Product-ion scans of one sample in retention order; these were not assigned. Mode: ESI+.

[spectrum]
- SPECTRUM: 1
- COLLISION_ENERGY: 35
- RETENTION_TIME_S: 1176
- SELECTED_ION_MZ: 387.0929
# mass/charge	INTENSITY
225.173	100.0
351.043	88.5
369.107	85.1
371.929	51.2
353.986	36.2
207.151	34.2
355.901	20.1
155.024	17.0
177.145	11.5
371.250	9.8
333.135	9.5
340.035	7.2
339.073	6.8
353.098	5.4

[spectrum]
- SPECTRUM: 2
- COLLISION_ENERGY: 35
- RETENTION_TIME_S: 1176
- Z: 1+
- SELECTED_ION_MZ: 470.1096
# mass/charge	INTENSITY
348.074	100.0
380.081	99.6
219.121	29.9
340.853	20.9
251.050	7.7
217.025	3.8
395.027	3.0
451.927	2.9
179.110	2.4

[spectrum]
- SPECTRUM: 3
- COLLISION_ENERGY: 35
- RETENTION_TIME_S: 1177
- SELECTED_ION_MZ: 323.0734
# mass/charge	INTENSITY
193.943	100.0
151.987	47.9
306.076	10.6
105.016	6.1
249.147	4.3
176.843	2.4
305.019	2.3

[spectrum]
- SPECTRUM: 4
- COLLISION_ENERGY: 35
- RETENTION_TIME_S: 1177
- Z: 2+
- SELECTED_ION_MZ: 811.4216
# mass/charge	INTENSITY
736.571	100.0
680.521	28.0
679.795	27.8
737.468	20.4
1164.534	18.4
788.132	18.0
722.641	14.0
666.074	10.1
1165.579	9.6
801.654	8.3
789.105	7.2
1221.525	7.1
793.593	7.0
1065.545	6.0

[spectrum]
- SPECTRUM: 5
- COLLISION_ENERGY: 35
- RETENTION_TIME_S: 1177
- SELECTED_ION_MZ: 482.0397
# mass/charge	INTENSITY
440.865	100.0
463.996	34.3
423.011	16.7
463.089	16.6
435.802	15.0
378.818	12.3
445.886	10.5
319.212	6.4
417.738	5.3
453.652	3.9
320.150	3.6
361.333	2.9
325.135	2.9
272.237	2.7

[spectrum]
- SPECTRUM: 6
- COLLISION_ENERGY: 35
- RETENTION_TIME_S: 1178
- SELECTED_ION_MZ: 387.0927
# mass/charge	INTENSITY
225.174	100.0
371.948	67.9
368.856	66.7
350.911	61.9
354.018	50.7
356.103	27.1
207.095	25.2
155.000	16.3
339.009	16.0
355.178	15.4
340.150	15.0
370.845	12.1
177.117	9.4
341.153	6.9

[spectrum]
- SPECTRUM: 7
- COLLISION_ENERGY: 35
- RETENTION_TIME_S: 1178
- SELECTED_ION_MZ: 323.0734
# mass/charge	INTENSITY
193.989	100.0
151.989	44.5
306.083	9.4
104.993	5.1
249.015	3.4
176.810	2.5

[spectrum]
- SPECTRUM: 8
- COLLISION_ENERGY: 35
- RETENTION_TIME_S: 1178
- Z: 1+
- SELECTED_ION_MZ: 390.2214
# mass/charge	INTENSITY
210.119	100.0
228.091	84.1
209.167	63.6
372.075	43.6
227.075	38.2
192.167	24.6
191.134	17.6
375.043	9.3
149.068	8.2
307.934	7.8
346.199	7.0
382.667	6.3
121.961	4.2
373.186	3.8

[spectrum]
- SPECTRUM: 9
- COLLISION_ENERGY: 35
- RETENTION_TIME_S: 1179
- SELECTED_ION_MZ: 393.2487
# mass/charge	INTENSITY
375.137	100.0
347.088	3.0
303.056	2.8

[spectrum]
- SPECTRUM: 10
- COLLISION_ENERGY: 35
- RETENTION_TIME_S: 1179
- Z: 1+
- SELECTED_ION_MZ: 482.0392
# mass/charge	INTENSITY
441.055	100.0
464.086	29.6
436.065	16.2
463.322	14.0
378.955	13.8
422.847	12.2
417.814	11.1
445.970	5.6
439.694	4.2
300.270	4.0
319.218	3.7
376.068	2.5
472.879	2.5
301.697	2.4

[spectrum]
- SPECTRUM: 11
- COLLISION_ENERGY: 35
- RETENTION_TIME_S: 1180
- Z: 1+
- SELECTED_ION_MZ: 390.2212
# mass/charge	INTENSITY
210.157	100.0
228.077	88.6
209.125	43.8
227.083	32.4
372.065	28.4
192.245	24.0
307.898	7.7
150.182	7.6
346.181	2.6
373.190	2.6
147.125	2.1
173.169	2.1

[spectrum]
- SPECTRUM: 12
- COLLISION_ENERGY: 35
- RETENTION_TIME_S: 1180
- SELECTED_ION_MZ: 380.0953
# mass/charge	INTENSITY
251.076	100.0
311.999	62.6
305.059	8.3
188.140	4.6
233.971	3.2
177.075	2.5

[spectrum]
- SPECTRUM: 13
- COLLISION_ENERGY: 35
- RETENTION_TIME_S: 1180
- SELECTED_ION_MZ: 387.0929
# mass/charge	INTENSITY
368.917	100.0
225.137	96.9
353.984	74.6
371.992	51.1
351.054	49.4
353.007	33.8
355.975	27.2
327.373	13.0
373.663	12.1
339.035	11.3
189.010	10.1
343.052	10.1
371.270	10.1
300.260	9.4

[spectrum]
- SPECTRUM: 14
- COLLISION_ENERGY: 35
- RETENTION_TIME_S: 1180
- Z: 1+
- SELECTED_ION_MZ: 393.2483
# mass/charge	INTENSITY
375.095	100.0
347.082	12.6
213.124	10.7
383.835	3.9
357.060	3.6
361.211	3.6
231.137	3.3
376.107	2.7
343.275	2.6
195.248	2.5
365.148	2.2
349.154	2.0
149.122	2.0

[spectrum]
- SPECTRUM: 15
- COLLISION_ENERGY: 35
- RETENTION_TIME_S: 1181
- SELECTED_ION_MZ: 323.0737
# mass/charge	INTENSITY
194.084	100.0
151.937	49.3
306.159	10.2
104.989	5.5
249.043	4.6
305.089	2.3
217.168	2.2

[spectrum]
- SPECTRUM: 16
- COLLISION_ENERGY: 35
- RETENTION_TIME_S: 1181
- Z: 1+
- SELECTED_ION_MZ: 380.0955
# mass/charge	INTENSITY
251.051	100.0
311.962	23.3
305.021	8.5
188.014	6.7

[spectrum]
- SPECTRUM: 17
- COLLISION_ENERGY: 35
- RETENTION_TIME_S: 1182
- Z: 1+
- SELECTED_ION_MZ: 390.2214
# mass/charge	INTENSITY
228.113	100.0
210.159	97.1
209.146	69.1
227.010	52.4
372.071	35.5
191.236	13.5
150.160	6.2
346.034	5.3
380.769	4.9
151.183	4.3
164.077	4.0
307.945	3.9
356.969	3.7
321.995	3.4

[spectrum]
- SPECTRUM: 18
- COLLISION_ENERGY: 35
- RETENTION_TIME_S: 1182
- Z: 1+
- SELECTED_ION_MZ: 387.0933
# mass/charge	INTENSITY
368.970	100.0
355.111	91.1
225.142	59.8
372.210	19.3
368.239	19.2
324.964	18.4
327.336	18.1
354.073	16.9
352.950	14.5
341.132	13.3
337.226	10.4
344.976	10.0
350.982	9.8
285.252	9.6

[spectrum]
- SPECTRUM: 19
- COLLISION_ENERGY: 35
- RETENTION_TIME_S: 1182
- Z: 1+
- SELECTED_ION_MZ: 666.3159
# mass/charge	INTENSITY
306.171	100.0
288.186	6.3
331.147	3.7
270.182	2.9
313.256	2.1
207.100	2.1

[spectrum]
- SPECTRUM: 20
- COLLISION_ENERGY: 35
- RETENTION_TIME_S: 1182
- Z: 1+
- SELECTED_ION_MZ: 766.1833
# mass/charge	INTENSITY
748.549	100.0
747.586	54.6
450.372	37.7
750.549	32.6
721.706	29.4
555.421	25.9
702.101	23.6
443.036	23.1
452.159	22.7
379.379	22.0
744.259	20.2
730.388	19.2
734.375	18.6
752.262	17.2

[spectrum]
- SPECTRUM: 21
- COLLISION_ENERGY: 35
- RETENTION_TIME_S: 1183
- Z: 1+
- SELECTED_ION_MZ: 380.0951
# mass/charge	INTENSITY
250.987	100.0
305.145	9.0
311.951	8.3
188.057	5.0
233.984	2.7
177.114	2.2

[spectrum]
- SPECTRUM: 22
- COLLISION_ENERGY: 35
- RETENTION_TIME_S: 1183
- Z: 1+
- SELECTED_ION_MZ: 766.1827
# mass/charge	INTENSITY
748.171	100.0
451.347	53.5
450.487	37.9
603.245	33.9
554.383	32.2
734.453	30.9
380.107	26.1
574.118	18.6
730.037	17.3
739.105	17.1
747.256	16.3
250.787	15.2
710.966	15.1
538.630	13.4

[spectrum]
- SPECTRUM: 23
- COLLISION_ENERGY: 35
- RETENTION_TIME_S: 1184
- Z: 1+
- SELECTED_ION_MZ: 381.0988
# mass/charge	INTENSITY
252.141	100.0
251.077	58.1
306.029	10.7
313.053	8.0
189.104	4.4
188.072	3.1
305.009	2.8
177.009	2.7
130.139	2.5
233.970	2.4
234.980	2.2

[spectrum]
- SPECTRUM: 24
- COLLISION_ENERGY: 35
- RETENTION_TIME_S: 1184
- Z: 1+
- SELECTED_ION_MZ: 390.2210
# mass/charge	INTENSITY
372.203	100.0
228.114	40.2
308.063	23.5
209.116	22.9
374.786	20.3
381.194	17.2
226.974	17.1
354.076	16.8
346.210	16.5
269.036	15.3
210.155	15.0
328.357	13.3
192.072	9.5
300.186	9.3

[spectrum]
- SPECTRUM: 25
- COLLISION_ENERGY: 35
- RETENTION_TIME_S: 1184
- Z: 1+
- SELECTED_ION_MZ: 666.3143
# mass/charge	INTENSITY
306.163	100.0
288.254	6.9
331.182	3.6
313.133	2.8
469.314	2.5
270.316	2.4
207.120	2.1

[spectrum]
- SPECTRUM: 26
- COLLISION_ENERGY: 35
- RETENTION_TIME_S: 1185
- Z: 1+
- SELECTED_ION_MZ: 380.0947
# mass/charge	INTENSITY
251.024	100.0
305.073	7.5
311.945	5.3
188.050	5.0
177.149	2.1

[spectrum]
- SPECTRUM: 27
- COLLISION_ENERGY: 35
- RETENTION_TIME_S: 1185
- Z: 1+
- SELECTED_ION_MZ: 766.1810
# mass/charge	INTENSITY
737.988	100.0
748.213	97.8
554.039	91.2
749.378	68.7
747.273	66.7
734.403	61.2
603.333	61.0
733.470	57.1
450.835	54.1
616.573	45.2
555.484	43.1
572.513	41.1
461.470	38.4
294.756	38.0

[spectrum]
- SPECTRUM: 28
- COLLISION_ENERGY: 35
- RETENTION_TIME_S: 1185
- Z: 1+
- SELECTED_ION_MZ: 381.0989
# mass/charge	INTENSITY
252.002	100.0
251.026	52.1
306.076	10.6
312.961	5.5
189.100	4.7
312.040	3.2
235.013	3.0
188.118	2.7
363.150	2.7
177.117	2.2
305.167	2.1

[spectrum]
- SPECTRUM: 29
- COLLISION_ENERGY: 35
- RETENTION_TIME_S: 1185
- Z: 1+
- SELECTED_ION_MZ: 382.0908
# mass/charge	INTENSITY
253.011	100.0
252.142	32.6
251.086	20.7
307.105	10.4
190.108	4.7
314.045	4.1
306.081	3.5
364.004	2.2
236.064	2.0

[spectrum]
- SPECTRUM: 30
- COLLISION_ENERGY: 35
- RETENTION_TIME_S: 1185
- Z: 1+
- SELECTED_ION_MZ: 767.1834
# mass/charge	INTENSITY
706.050	100.0
577.168	84.8
749.466	79.0
748.854	75.9
604.299	58.1
750.234	52.5
713.436	47.4
554.347	39.6
585.411	37.7
730.240	37.5
311.974	32.1
252.163	32.1
483.875	31.3
450.121	31.2

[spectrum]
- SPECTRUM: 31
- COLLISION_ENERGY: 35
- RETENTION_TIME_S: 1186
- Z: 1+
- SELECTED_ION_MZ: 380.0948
# mass/charge	INTENSITY
251.046	100.0
305.076	7.8
188.107	5.4
311.931	4.2
233.790	3.0
177.185	2.8

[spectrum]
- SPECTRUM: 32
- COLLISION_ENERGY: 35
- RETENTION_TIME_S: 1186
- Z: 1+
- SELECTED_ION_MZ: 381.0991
# mass/charge	INTENSITY
252.009	100.0
251.038	57.5
306.144	10.9
312.982	5.2
189.123	4.3
188.023	3.8
305.153	3.0
234.991	3.0
233.826	2.5
177.031	2.5
362.987	2.3

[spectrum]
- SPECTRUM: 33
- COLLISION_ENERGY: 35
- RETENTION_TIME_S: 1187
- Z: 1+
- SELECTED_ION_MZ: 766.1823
# mass/charge	INTENSITY
753.361	100.0
750.587	94.4
744.354	94.0
748.138	83.1
747.266	50.2
679.176	43.9
734.593	43.3
730.174	40.9
555.465	34.3
585.674	31.5
733.474	30.8
603.215	30.3
450.367	29.5
327.345	26.1

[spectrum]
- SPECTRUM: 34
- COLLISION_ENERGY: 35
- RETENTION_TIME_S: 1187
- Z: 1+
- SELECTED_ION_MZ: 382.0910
# mass/charge	INTENSITY
253.036	100.0
252.059	37.0
251.033	21.6
307.071	10.4
313.980	5.4
190.106	5.0
306.292	3.6
236.046	2.6
130.113	2.6
177.091	2.5
364.134	2.2

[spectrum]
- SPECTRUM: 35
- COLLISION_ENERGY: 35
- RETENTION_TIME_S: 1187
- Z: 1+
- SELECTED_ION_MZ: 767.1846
# mass/charge	INTENSITY
748.965	100.0
748.227	76.0
731.302	60.0
734.776	50.0
679.238	48.1
735.538	39.1
555.207	38.6
605.122	34.9
575.063	33.7
652.807	32.0
520.547	31.2
741.494	29.6
584.530	25.0
530.844	23.8

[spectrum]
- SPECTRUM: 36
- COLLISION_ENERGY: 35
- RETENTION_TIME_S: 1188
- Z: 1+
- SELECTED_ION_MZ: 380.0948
# mass/charge	INTENSITY
251.052	100.0
305.005	9.6
312.107	6.5
188.099	4.9
177.142	2.2
234.156	2.2

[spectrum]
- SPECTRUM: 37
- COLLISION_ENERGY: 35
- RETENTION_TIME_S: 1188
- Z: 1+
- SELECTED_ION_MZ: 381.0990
# mass/charge	INTENSITY
251.998	100.0
251.040	61.4
306.118	12.1
313.009	4.6
189.093	4.2
188.071	3.6
177.084	3.2
305.065	3.0
363.022	3.0
233.962	2.6
234.938	2.2
130.156	2.2

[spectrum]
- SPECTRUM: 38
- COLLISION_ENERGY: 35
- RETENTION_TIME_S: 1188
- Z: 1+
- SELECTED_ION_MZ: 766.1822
# mass/charge	INTENSITY
747.238	100.0
748.175	99.4
467.407	50.4
685.242	48.9
755.752	40.3
603.647	38.9
713.760	33.0
652.704	30.5
556.618	26.6
600.814	26.0
730.594	24.3
734.404	20.5
675.698	19.7
653.979	17.4

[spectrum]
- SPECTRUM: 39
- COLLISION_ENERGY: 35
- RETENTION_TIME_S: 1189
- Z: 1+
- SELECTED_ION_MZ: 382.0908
# mass/charge	INTENSITY
253.074	100.0
252.219	40.2
251.135	23.1
307.025	9.9
313.927	8.1
190.082	5.5
306.230	3.4
364.170	2.7
177.079	2.5
130.126	2.2
236.132	2.0

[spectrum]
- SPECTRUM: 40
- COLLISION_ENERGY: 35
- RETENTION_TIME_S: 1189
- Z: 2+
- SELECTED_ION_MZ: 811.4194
# mass/charge	INTENSITY
736.611	100.0
680.560	32.6
679.800	30.5
788.107	19.0
737.508	18.8
1164.537	17.3
1165.539	10.1
666.560	9.1
793.606	8.8
723.141	8.2
1221.589	8.2
1065.411	7.7
801.723	7.5
722.372	6.8

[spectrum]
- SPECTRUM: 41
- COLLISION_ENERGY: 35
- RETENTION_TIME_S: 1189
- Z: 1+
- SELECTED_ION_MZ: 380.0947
# mass/charge	INTENSITY
251.042	100.0
304.970	8.6
311.926	7.7
188.062	4.9
234.061	2.7

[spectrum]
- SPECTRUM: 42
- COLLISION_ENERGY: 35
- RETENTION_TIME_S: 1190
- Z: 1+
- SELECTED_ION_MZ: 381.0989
# mass/charge	INTENSITY
252.102	100.0
251.148	72.7
306.099	13.9
313.059	11.3
363.001	4.8
188.053	3.7
189.118	3.6
311.976	3.3
233.981	3.1
305.043	2.8
234.961	2.7
177.165	2.4
130.106	2.3

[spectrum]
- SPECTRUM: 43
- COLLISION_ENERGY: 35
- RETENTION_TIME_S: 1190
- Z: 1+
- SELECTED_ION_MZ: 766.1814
# mass/charge	INTENSITY
748.154	100.0
749.054	89.1
714.264	57.8
645.338	44.7
451.301	44.2
586.295	40.3
736.463	39.8
556.028	39.5
722.688	36.8
734.294	34.4
305.116	33.2
604.182	32.3
442.238	32.0
601.228	27.9

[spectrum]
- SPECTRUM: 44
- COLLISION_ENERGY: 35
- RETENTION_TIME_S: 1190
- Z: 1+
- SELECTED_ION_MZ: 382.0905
# mass/charge	INTENSITY
253.038	100.0
252.121	33.7
251.011	18.0
313.953	13.6
307.101	10.9
190.094	5.0
306.024	2.9
364.088	2.6

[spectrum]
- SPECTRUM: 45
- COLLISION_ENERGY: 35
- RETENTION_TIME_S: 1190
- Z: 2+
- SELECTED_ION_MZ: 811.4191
# mass/charge	INTENSITY
736.578	100.0
680.109	45.6
737.498	21.3
1164.510	18.2
788.117	17.7
722.625	12.1
1165.539	8.5
801.773	7.6
680.940	7.3
1221.518	7.1
793.221	6.9
1065.535	6.7
666.545	6.5
665.803	6.5

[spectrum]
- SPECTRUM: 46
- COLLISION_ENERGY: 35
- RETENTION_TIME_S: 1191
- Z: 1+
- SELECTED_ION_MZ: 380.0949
# mass/charge	INTENSITY
251.078	100.0
311.957	16.0
305.007	8.2
188.114	5.7
234.040	2.6
177.093	2.0

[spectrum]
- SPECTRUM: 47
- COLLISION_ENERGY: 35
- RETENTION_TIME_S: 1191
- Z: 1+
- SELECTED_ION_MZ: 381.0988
# mass/charge	INTENSITY
251.988	100.0
251.038	77.1
313.045	19.6
306.185	9.8
311.979	5.6
305.244	5.1
189.078	4.6
188.140	4.0
233.967	3.0
235.031	2.7
177.125	2.2

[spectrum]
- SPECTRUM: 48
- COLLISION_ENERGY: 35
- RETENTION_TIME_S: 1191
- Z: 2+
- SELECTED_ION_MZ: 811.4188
# mass/charge	INTENSITY
736.596	100.0
680.114	47.0
788.167	19.1
737.533	14.5
1164.564	13.4
722.665	12.8
666.070	11.9
1165.559	9.7
1221.646	8.4
681.072	7.3
1065.492	6.6
793.209	6.4
794.176	4.9
801.717	4.6

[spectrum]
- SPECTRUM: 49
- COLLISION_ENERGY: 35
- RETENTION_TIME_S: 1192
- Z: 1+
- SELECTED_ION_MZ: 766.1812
# mass/charge	INTENSITY
747.885	100.0
749.254	62.6
604.259	51.3
682.748	47.7
522.315	46.6
755.018	40.6
357.022	30.0
521.508	29.0
752.799	27.0
685.377	25.1
494.237	23.8
574.228	23.6
705.364	22.1
433.253	21.4

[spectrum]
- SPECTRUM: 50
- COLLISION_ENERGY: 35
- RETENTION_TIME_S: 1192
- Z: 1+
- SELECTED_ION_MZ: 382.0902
# mass/charge	INTENSITY
253.091	100.0
252.110	29.2
313.973	25.4
251.072	18.6
307.086	9.5
190.105	5.2
235.999	2.7
313.192	2.4
364.061	2.1
306.021	2.0

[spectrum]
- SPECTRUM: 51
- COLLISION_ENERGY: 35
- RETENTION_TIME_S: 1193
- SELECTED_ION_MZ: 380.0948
# mass/charge	INTENSITY
251.045	100.0
312.029	32.2
305.020	8.9
188.009	4.3
233.849	4.0
177.073	2.5

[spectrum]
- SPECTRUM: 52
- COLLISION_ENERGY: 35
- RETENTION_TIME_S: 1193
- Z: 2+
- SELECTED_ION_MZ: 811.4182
# mass/charge	INTENSITY
736.601	100.0
679.800	27.4
680.411	24.4
1164.514	17.3
737.454	17.0
788.131	16.3
666.099	15.2
722.557	13.3
1165.534	9.9
1065.456	9.0
793.231	8.6
681.065	8.4
1221.551	7.7
801.687	6.3

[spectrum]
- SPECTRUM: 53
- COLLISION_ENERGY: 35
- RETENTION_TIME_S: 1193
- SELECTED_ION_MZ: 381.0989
# mass/charge	INTENSITY
252.057	100.0
251.081	61.3
313.010	46.1
311.961	15.2
306.045	10.7
189.011	5.0
363.047	4.8
305.119	3.2
188.069	3.1
234.024	3.1
177.049	2.9

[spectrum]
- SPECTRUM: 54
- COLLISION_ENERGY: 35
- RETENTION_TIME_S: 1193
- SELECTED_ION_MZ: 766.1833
# mass/charge	INTENSITY
754.946	100.0
748.305	99.0
753.492	49.4
747.239	42.5
604.294	28.0
493.979	26.4
425.958	26.0
603.412	25.0
497.884	23.3
692.357	22.4
730.089	20.3
689.806	20.0
456.952	18.7
733.471	18.5

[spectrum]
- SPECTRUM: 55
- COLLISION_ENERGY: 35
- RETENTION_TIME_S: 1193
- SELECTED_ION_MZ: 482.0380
# mass/charge	INTENSITY
331.192	100.0
440.886	81.0
463.989	25.4
392.076	15.7
463.079	15.3
378.959	13.7
207.166	12.6
381.277	12.4
422.937	9.9
313.243	9.4
382.014	8.8
280.041	7.4
435.895	6.7
343.329	5.7

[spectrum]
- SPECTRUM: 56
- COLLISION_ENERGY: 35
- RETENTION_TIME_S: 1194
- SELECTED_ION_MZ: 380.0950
# mass/charge	INTENSITY
251.028	100.0
311.901	54.0
305.049	9.8
188.021	4.3
234.092	2.9
177.152	2.7

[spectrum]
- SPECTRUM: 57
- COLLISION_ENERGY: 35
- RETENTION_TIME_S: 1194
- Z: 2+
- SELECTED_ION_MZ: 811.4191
# mass/charge	INTENSITY
736.380	100.0
737.100	86.3
680.098	72.2
788.082	27.4
1164.590	27.2
722.612	19.4
681.016	15.9
1165.620	15.6
1065.448	11.7
665.835	11.1
793.221	10.9
666.542	10.4
1221.538	9.4
801.648	9.0

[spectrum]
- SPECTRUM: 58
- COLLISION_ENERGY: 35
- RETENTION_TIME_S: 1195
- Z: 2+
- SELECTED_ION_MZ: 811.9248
# mass/charge	INTENSITY
736.803	100.0
680.352	60.0
737.490	47.1
1165.539	19.8
723.043	17.1
788.334	17.0
681.066	16.6
666.224	12.6
789.068	11.2
1066.474	10.1
1164.576	9.9
794.125	9.4
1222.604	8.5
802.243	8.4

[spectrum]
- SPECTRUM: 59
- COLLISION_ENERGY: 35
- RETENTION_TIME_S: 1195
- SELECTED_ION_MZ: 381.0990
# mass/charge	INTENSITY
252.056	100.0
312.977	71.8
251.075	58.7
312.021	24.8
306.078	13.3
189.019	3.4
177.129	3.4
363.113	3.4
305.049	3.3
188.090	3.1
233.928	2.3
235.069	2.3
130.101	2.2

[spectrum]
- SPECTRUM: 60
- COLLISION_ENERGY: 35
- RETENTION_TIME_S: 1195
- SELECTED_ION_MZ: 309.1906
# mass/charge	INTENSITY
281.079	100.0
245.056	96.4
282.106	61.0
246.129	43.9
266.964	42.9
244.116	23.3
268.024	18.7
203.072	18.4
202.008	17.2
280.168	14.4
209.147	13.9
265.872	13.4
291.256	10.8
210.090	9.1

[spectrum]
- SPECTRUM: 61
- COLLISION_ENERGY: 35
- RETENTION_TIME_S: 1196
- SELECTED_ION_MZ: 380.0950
# mass/charge	INTENSITY
251.057	100.0
311.887	83.7
305.081	9.5
188.116	5.9
177.106	2.8
233.996	2.5

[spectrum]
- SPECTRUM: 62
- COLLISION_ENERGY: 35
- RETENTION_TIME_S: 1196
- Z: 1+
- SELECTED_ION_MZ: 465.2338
# mass/charge	INTENSITY
447.086	100.0
303.118	58.2
344.128	37.0
285.192	23.6
429.472	21.6
419.050	18.3
455.886	15.3
332.252	12.3
420.941	11.9
316.192	9.3
437.413	8.4
233.224	7.7
386.917	7.6
283.145	7.5

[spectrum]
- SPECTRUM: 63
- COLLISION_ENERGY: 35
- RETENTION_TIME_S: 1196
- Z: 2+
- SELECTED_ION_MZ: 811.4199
# mass/charge	INTENSITY
736.623	100.0
680.521	31.1
679.783	26.8
737.508	23.6
788.142	17.9
1164.554	14.7
1165.513	11.5
723.149	10.9
666.485	9.1
1221.606	8.4
722.361	7.9
1065.466	7.3
665.840	6.5
793.080	6.1

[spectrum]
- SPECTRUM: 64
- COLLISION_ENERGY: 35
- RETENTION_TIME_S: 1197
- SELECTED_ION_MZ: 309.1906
# mass/charge	INTENSITY
281.007	100.0
245.073	85.6
281.989	52.0
246.079	45.0
266.907	37.2
202.965	24.9
244.053	22.3
268.029	18.5
201.967	18.0
265.836	16.8
210.142	14.8
209.083	13.9
280.008	12.4
291.172	9.6

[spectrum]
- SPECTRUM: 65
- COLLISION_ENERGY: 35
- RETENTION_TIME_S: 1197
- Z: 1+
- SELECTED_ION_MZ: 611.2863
# mass/charge	INTENSITY
449.219	100.0
398.223	89.8
448.213	43.8
397.221	42.7
578.214	33.2
450.298	17.7
399.268	16.7
437.150	14.5
195.037	13.9
366.302	11.8
436.217	8.2
369.223	8.2
579.258	7.1
196.152	6.5

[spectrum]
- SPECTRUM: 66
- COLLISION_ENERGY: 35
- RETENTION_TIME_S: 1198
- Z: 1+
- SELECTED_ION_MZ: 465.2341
# mass/charge	INTENSITY
447.074	100.0
303.127	89.8
344.132	48.1
285.094	47.6
294.875	33.2
359.181	26.6
223.099	20.1
153.094	18.8
455.896	18.1
267.191	18.0
419.089	16.5
333.194	14.5
405.143	14.1
433.043	13.5

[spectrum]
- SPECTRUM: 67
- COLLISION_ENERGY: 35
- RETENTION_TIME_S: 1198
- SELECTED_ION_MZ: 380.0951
# mass/charge	INTENSITY
311.976	100.0
251.033	73.3
305.124	6.0
187.986	3.3
234.122	2.2

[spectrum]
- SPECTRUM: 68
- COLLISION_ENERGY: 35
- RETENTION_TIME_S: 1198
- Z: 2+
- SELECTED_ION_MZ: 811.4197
# mass/charge	INTENSITY
736.579	100.0
680.069	52.6
737.521	19.5
788.102	19.4
1164.573	16.6
722.571	13.3
1165.575	13.2
680.991	11.9
666.069	10.9
793.228	8.8
1065.447	7.3
1221.567	6.8
723.396	5.3
801.693	5.1

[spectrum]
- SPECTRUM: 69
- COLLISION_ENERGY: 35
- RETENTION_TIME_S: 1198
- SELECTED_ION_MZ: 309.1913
# mass/charge	INTENSITY
280.987	100.0
245.062	89.0
282.030	63.0
246.056	58.1
267.003	38.9
244.032	26.8
268.031	24.7
202.978	20.5
202.068	18.5
291.123	15.4
280.171	14.7
204.033	13.5
266.018	8.3
209.125	7.9

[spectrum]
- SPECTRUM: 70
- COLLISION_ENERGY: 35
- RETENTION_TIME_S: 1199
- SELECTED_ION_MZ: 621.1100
# mass/charge	INTENSITY
287.091	100.0
577.101	5.9
535.066	2.7

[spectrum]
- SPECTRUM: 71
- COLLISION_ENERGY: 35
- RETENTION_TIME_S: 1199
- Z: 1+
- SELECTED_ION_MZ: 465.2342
# mass/charge	INTENSITY
447.198	100.0
303.173	69.6
223.175	68.6
285.235	56.4
344.072	29.1
446.311	25.0
295.045	23.7
428.953	22.7
153.076	22.4
419.022	20.9
375.220	15.9
261.107	15.4
449.337	12.1
372.181	11.0

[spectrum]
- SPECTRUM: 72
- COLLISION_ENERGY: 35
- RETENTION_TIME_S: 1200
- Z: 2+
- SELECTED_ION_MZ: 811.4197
# mass/charge	INTENSITY
736.567	100.0
679.874	27.9
680.554	25.2
737.505	20.1
1164.557	15.8
722.621	12.0
788.719	12.0
666.043	11.3
1165.597	11.3
787.892	10.3
793.171	7.4
1065.410	7.0
1221.571	6.8
801.713	6.4

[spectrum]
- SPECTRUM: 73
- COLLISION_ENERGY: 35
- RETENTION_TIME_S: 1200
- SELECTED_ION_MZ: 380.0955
# mass/charge	INTENSITY
311.962	100.0
251.046	61.9
304.991	6.7
187.993	2.5
234.071	2.2

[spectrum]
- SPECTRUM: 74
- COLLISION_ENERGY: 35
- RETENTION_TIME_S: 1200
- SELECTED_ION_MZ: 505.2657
# mass/charge	INTENSITY
487.125	100.0
459.084	40.2
473.121	36.7
325.132	23.6
211.182	23.2
343.163	16.0
490.894	15.6
496.305	14.3
283.166	14.2
455.038	14.2
416.263	13.9
461.256	13.8
372.933	13.8
387.025	13.7

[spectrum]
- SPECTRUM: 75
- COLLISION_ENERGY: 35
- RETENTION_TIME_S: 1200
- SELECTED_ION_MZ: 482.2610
# mass/charge	INTENSITY
392.121	100.0
441.099	34.3
463.893	22.1
331.195	15.2
422.933	9.0
263.054	7.6
440.452	7.3
435.962	6.8
353.052	6.6
320.275	4.4
445.891	4.3
305.174	4.1
378.984	3.4
400.327	2.9

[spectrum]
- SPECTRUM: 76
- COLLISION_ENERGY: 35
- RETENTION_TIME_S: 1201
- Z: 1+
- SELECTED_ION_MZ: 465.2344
# mass/charge	INTENSITY
223.192	100.0
447.233	70.5
344.112	45.7
303.135	32.4
243.050	22.8
456.760	17.9
285.125	16.1
295.018	14.8
372.071	14.3
390.225	13.5
419.290	13.1
391.047	11.7
383.382	10.3
429.216	9.7

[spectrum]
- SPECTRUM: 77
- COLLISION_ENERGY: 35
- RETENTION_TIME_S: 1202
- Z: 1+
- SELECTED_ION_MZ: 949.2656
# mass/charge	INTENSITY
563.027	100.0
931.125	66.3
930.240	57.4
787.227	38.0
913.040	33.3
484.968	19.1
754.591	18.3
484.290	17.8
338.961	17.2
353.087	15.9
606.414	15.4
757.831	14.1
916.809	13.3
443.085	12.4

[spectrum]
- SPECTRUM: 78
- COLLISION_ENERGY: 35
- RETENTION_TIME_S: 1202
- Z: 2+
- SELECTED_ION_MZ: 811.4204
# mass/charge	INTENSITY
736.583	100.0
679.814	27.8
680.505	25.8
737.465	20.4
1164.568	15.9
666.106	12.9
788.603	11.2
787.848	9.8
723.134	9.6
1165.547	9.4
1065.476	8.1
722.352	7.1
793.257	6.1
1221.560	5.8

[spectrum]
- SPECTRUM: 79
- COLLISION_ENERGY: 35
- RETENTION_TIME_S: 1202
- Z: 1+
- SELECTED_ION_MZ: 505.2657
# mass/charge	INTENSITY
487.091	100.0
343.261	61.8
473.003	47.5
211.033	45.4
469.266	36.5
325.286	22.3
488.845	20.6
193.171	20.3
461.167	18.1
495.748	17.5
295.147	17.3
419.204	15.8
481.457	15.2
433.966	13.3

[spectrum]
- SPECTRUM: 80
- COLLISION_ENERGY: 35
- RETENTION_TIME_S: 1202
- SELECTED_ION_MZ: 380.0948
# mass/charge	INTENSITY
311.946	100.0
251.069	40.9
304.976	3.7

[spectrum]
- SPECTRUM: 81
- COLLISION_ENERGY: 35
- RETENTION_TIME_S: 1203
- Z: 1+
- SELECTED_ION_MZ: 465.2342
# mass/charge	INTENSITY
223.182	100.0
447.035	71.1
243.109	20.0
371.968	19.5
303.069	19.4
390.075	14.8
285.284	13.5
344.248	12.9
215.188	9.3
224.977	5.7
429.137	5.2
447.937	4.6
135.180	4.1
421.177	3.6

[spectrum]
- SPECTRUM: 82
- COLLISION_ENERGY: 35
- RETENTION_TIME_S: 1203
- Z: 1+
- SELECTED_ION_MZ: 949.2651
# mass/charge	INTENSITY
563.137	100.0
930.267	99.7
867.914	80.8
931.178	73.0
934.823	72.9
935.554	57.9
907.292	47.1
501.111	41.7
339.187	40.1
755.231	39.4
565.295	38.1
787.326	32.3
859.577	32.3
869.911	30.6

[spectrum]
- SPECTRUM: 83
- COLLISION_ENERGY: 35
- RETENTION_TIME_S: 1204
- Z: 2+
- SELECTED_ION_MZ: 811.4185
# mass/charge	INTENSITY
736.600	100.0
680.077	51.3
737.527	20.1
788.107	16.4
1164.560	13.5
1165.510	12.8
723.177	12.1
680.912	8.6
793.205	8.6
666.574	7.5
1065.488	7.3
722.318	7.3
665.780	7.2
801.672	6.0

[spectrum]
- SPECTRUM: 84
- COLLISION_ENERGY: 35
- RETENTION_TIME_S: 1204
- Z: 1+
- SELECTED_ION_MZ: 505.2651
# mass/charge	INTENSITY
487.169	100.0
211.099	73.4
343.150	46.8
193.077	37.7
473.157	32.4
488.549	30.1
468.754	23.1
325.199	22.1
342.044	17.8
307.249	16.1
418.912	16.1
480.400	16.0
372.660	15.9
461.264	15.6

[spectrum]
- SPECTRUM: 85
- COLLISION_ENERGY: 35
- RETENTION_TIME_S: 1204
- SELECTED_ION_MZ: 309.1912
# mass/charge	INTENSITY
280.952	100.0
245.018	71.6
281.942	46.1
246.041	38.6
243.997	25.3
266.980	22.5
202.953	20.1
268.045	19.0
202.026	13.5
266.008	11.4
209.149	11.0
291.198	10.5
279.924	10.2
204.011	8.5

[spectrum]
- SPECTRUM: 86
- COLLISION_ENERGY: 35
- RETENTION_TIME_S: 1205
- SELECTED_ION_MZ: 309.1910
# mass/charge	INTENSITY
280.991	100.0
245.084	85.2
281.992	48.0
246.124	47.0
266.973	33.3
202.973	23.8
244.091	21.7
268.081	18.5
266.171	17.1
210.092	15.6
201.996	14.0
280.229	12.6
209.069	11.9
291.012	10.3

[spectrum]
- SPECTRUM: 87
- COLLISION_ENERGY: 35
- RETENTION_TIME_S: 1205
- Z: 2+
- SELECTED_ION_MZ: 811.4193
# mass/charge	INTENSITY
737.042	100.0
736.292	94.3
680.069	88.1
788.151	36.3
666.070	26.6
1164.595	25.5
722.691	24.1
1165.622	18.1
681.000	16.5
1221.601	13.6
793.179	13.0
1065.513	12.6
801.651	8.7
737.986	7.6

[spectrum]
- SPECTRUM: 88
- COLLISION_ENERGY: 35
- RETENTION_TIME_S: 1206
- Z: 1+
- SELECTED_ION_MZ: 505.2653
# mass/charge	INTENSITY
486.974	100.0
211.091	45.4
343.197	35.2
472.876	33.3
460.996	33.3
488.064	32.5
463.982	28.1
325.170	23.0
496.280	17.6
488.961	16.2
307.120	15.2
468.922	14.9
459.053	14.5
445.059	13.4

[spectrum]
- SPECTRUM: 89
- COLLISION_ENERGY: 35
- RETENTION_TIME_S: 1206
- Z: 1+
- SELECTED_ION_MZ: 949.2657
# mass/charge	INTENSITY
930.494	100.0
563.084	32.1
633.721	28.6
933.845	28.4
932.325	26.8
770.192	23.1
923.694	19.7
875.894	17.5
768.280	16.4
363.190	16.3
819.228	16.2
876.858	14.8
625.623	14.7
931.463	14.1

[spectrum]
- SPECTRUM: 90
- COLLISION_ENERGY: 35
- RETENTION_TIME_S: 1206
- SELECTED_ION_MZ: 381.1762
# mass/charge	INTENSITY
312.958	100.0
311.977	33.0
252.085	26.3
251.101	14.2
362.960	7.1
306.120	3.4

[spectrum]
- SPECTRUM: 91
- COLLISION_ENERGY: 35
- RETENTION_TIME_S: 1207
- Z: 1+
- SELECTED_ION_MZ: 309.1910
# mass/charge	INTENSITY
281.019	100.0
245.068	82.6
282.054	47.3
246.064	45.1
266.971	35.3
244.103	24.7
203.019	18.6
267.967	18.4
201.988	14.2
209.087	12.9
279.960	11.8
265.815	10.4
204.033	10.3
210.060	8.3

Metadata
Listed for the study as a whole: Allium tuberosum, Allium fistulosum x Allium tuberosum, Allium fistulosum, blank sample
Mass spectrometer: LTQ-FT (Thermo Fisher Scientific)
Run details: cultivar: Kinumidori; organism: Allium tuberosum; tissue: leaf
Project: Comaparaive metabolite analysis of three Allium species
